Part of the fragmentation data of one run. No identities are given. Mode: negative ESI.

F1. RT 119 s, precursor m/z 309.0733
over 15% at m/z 59.012	61.989	83.047	115.044	119.042	147.033	147.048	165.061.

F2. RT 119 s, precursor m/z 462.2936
over 15% at m/z 196.030	238.250	255.115	287.134	307.276	351.265	462.289.

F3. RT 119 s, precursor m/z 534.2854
over 15% at m/z 115.041	192.045	281.246	287.139	288.147	307.271	309.277	375.023	394.067.

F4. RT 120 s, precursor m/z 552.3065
over 15% at m/z 44.995	147.040	165.053	169.100	192.045	218.064	221.023	229.194	242.043	281.048	283.240	287.141	302.076	327.230	352.039	478.316	508.061.

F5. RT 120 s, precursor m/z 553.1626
over 15% at m/z 61.991	114.036	149.054	156.028	165.041	165.059	174.053	192.049	221.027	224.062	242.037	242.081	245.048	250.048	255.111	281.043	287.139	302.086	311.081	327.230	328.235	328.256	346.078	352.013	355.078	365.114	375.018	553.164.

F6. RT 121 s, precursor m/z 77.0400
over 15% at m/z 59.967.

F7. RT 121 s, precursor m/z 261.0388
over 15% at m/z 116.923.

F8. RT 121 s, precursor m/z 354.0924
over 15% at m/z 79.955	80.967	93.033	94.041	195.048	196.050	198.064	272.070	273.079	274.095	290.085	326.060.
up to 15% at m/z 155.989	157.995	181.053	182.076	185.053	195.034	195.055	197.045	246.096	262.093	271.049	272.100	289.076	337.046	339.025.

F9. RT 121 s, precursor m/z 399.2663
over 15% at m/z 79.961	321.295	354.057	355.062	365.278.
up to 15% at m/z 41.994	74.021	93.030	111.055	168.031	196.044	246.098	252.262	273.075	273.093	274.097	290.082	293.296	309.287	353.272.

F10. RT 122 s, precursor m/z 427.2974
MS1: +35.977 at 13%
over 15% at m/z 61.987	74.009	192.051	349.319	381.311	393.309.
up to 15% at m/z 59.009	121.031	165.057	171.054	214.045	255.104	280.297	287.137	289.102	330.076	350.320	353.048	390.989	394.308.

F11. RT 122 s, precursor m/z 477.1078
over 15% at m/z 192.051	349.324	393.304.
up to 15% at m/z 61.986	74.003	115.036	121.026	169.102	171.063	284.270	287.127	377.043	381.308	427.309.

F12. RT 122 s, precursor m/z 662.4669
over 15% at m/z 74.004	141.016	171.055	192.051	227.201	283.259	287.144	349.327	365.125	477.353	588.375.

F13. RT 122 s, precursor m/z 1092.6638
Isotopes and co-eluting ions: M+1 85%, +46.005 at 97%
over 15% at m/z 121.026	192.045	289.097	333.078	333.088	716.514	778.580	852.492	852.512	852.541	852.582	1092.664.
up to 15% at m/z 119.951	121.032	192.057	334.060	716.480	717.481	717.518	778.537	853.567	1032.372.

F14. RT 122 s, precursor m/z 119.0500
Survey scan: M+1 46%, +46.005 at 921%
over 15% at m/z 59.016.
up to 15% at m/z 101.932.

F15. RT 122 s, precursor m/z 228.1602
over 15% at m/z 59.016	61.991	69.008	79.964	146.021	148.024	167.140	211.130.

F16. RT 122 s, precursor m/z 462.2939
over 15% at m/z 61.989	78.955	98.941	140.012	149.057	152.992	165.052	169.095	196.032	281.250	282.243	286.996	287.134	378.028	445.021	462.298.

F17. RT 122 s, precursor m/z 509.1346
over 15% at m/z 114.038	149.057	152.996	157.078	169.102	176.996	255.107	255.116	281.250	281.267	283.274	284.263	287.137	302.045	311.086	312.083	355.068	387.098	509.136.
up to 15% at m/z 158.026	174.051	177.004	192.051	193.053	211.112	250.051	258.055	281.048.

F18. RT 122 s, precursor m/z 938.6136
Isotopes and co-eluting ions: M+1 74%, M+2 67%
over 15% at m/z 107.046	119.946	178.994	179.034	180.005	180.013	253.214	391.219	391.236	409.229	645.436	645.482	743.521	744.556.

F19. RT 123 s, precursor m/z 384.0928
over 15% at m/z 74.023	216.057	216.079.

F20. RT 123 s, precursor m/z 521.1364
over 15% at m/z 61.990	74.005	165.045	165.055	180.987	192.051	375.021.

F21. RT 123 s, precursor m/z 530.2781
over 15% at m/z 165.045	192.045	193.045	289.090	305.240	380.091	486.080	486.105	487.097	487.131	530.283.

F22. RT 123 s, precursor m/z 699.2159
over 15% at m/z 78.958	122.974	169.091	192.045	192.059	201.105	253.209	254.221	255.234	279.230	281.243	287.142	289.088	333.093	365.117	417.235	435.246	664.404	665.429.

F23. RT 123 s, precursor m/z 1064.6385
over 15% at m/z 192.053	289.102	333.095	744.529	744.571	880.597	881.548	1064.629.
up to 15% at m/z 121.031	146.965	279.033	699.513	745.541	821.496	880.489	880.522	881.506	881.598.

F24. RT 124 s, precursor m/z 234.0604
over 15% at m/z 61.991	66.003	118.027	146.026	164.042	170.037	207.018	215.906.

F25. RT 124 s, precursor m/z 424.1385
over 15% at m/z 59.014	61.990	74.023	92.938	96.958	114.038	121.029	156.065	167.009	169.091	169.104	170.092	173.995	211.040	215.993	217.982	256.115	256.234	282.976	287.139	288.128	362.260	381.113	388.152.

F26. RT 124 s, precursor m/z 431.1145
over 15% at m/z 59.016	61.985	74.007	74.024	96.966	152.991	158.056	171.055	192.041	192.055	205.045	223.023	226.996	256.113	256.230	287.130	371.040.

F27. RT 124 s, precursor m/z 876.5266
over 15% at m/z 89.028	115.039	116.932	116.973	118.974	253.214	327.226	355.062	688.512	716.491	740.543	791.525	794.560	802.565	802.605	816.558	876.528.

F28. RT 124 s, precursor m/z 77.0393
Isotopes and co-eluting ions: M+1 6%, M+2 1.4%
over 15% at m/z 59.966	59.976.

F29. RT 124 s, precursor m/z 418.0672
over 15% at m/z 61.992	74.009	192.051.
up to 15% at m/z 71.992	117.031	121.021	158.069	159.067	171.055	277.023	289.098.

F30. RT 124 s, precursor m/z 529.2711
over 15% at m/z 74.010	171.055	192.055	277.041	351.260	486.105.
up to 15% at m/z 61.985	289.095	385.248	457.053	529.264.

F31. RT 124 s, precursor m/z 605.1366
over 15% at m/z 192.043	249.057	287.139	355.062	486.108.

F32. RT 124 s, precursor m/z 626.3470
over 15% at m/z 59.007	192.043	283.236	327.239	552.309.

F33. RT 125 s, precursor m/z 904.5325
over 15% at m/z 253.216	255.235	281.248	716.529.
up to 15% at m/z 77.036	121.029	140.012	227.201	252.202	254.221	434.265	452.260	462.283	478.283	480.298	480.323	689.556	714.270	717.489	717.526	717.553	717.564	744.545	768.537.

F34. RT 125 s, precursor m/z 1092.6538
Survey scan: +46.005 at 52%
over 15% at m/z 192.051	333.091	716.518	1092.669.
up to 15% at m/z 194.046	249.068	253.214	255.230	289.102	480.292	689.490	714.267	717.496	717.523	743.537	744.529	768.525	904.559	904.614	904.640.

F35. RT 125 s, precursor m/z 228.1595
over 15% at m/z 59.019	61.994	65.014	69.008	79.957	96.962	118.029	146.031	148.026	167.147	211.128.

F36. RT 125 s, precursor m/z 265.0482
over 15% at m/z 61.986	77.041	96.961	121.029.
up to 15% at m/z 42.909	59.011	87.007	116.066	148.026.

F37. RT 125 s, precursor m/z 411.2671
over 15% at m/z 61.990	121.035	333.291	353.048	375.040	377.272.
up to 15% at m/z 42.001	61.996	74.026	77.038	93.032	96.954	111.054	121.028	212.060	244.083	265.141	276.270	305.297	354.054	365.270	365.281	376.018	376.037	411.264.

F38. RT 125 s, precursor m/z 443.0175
over 15% at m/z 397.039.
up to 15% at m/z 74.006	79.951	85.023	92.923	165.055	171.054	171.063	174.047	192.033	192.053	243.079	249.057	253.131	317.050	327.140	333.280	333.298	334.289	345.057	347.289	349.004	351.268	365.294	369.140	375.027	377.283	398.025.

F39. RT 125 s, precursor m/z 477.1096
over 15% at m/z 74.005	192.047.
up to 15% at m/z 61.988	61.992	77.033	78.963	114.042	119.942	121.029	121.038	149.062	152.996	158.025	158.055	158.065	169.098	171.066	174.060	193.047	193.055	255.102	281.258	283.264	284.258	284.273	287.132	289.098	397.016.

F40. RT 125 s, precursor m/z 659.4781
over 15% at m/z 168.038	171.105	192.035	255.241	281.241	303.231	657.418.

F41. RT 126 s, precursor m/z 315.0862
over 15% at m/z 42.000	61.986	71.991	74.010	74.023	111.052	117.031	121.021	255.234.

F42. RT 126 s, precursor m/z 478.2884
over 15% at m/z 74.007	75.010	122.972	171.061	192.049	193.047	194.040	236.080	253.211	281.250.

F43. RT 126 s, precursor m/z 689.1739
over 15% at m/z 74.007	192.045	227.201	253.220	254.227	255.234	287.141	289.100	548.120	689.179.
up to 15% at m/z 168.040	168.067	169.100	171.059	225.183	228.200	228.219	255.118	255.248	281.246	282.250	311.074	333.085	355.060	355.073	449.285	509.275	549.110.

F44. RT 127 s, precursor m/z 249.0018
over 15% at m/z 92.023	108.020	135.034.
up to 15% at m/z 61.983	65.013	69.034	79.954	91.055	121.026	147.031	147.997	148.009	149.021	149.047	206.020.

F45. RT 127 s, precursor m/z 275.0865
over 15% at m/z 92.023	121.028	135.034	147.028	193.045	205.148.

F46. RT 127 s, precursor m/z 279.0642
over 15% at m/z 59.012	61.989	77.038	79.951	91.051	96.957	121.028	207.085.

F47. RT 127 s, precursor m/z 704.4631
over 15% at m/z 71.991	74.006	78.959	171.061	192.043	241.216	255.228	451.238	687.473	704.457.
up to 15% at m/z 71.997	117.030	195.012	227.207	253.211	254.210	289.095	391.225	423.070	564.101	687.432.

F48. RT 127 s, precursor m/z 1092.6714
over 15% at m/z 192.047	333.093	742.544	878.572	878.613	1092.664.
up to 15% at m/z 121.031	122.047	146.963	193.053	289.100	742.490	743.555	744.552	744.571	804.580	878.526	879.571	879.626	1089.192.

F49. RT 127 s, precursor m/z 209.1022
over 15% at m/z 78.959	138.019	147.021.

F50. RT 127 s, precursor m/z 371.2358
over 15% at m/z 59.013	74.003	74.022	81.952	121.024	156.995	265.262	293.257	325.244.

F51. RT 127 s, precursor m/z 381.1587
over 15% at m/z 59.011	99.005	225.158	293.250.

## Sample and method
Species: Homo sapiens
MS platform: ABI Sciex 6600 TripleTOF
Strain: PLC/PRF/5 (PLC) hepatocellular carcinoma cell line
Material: Cultured cells
Genotype: circLARP2 knockout
Sample: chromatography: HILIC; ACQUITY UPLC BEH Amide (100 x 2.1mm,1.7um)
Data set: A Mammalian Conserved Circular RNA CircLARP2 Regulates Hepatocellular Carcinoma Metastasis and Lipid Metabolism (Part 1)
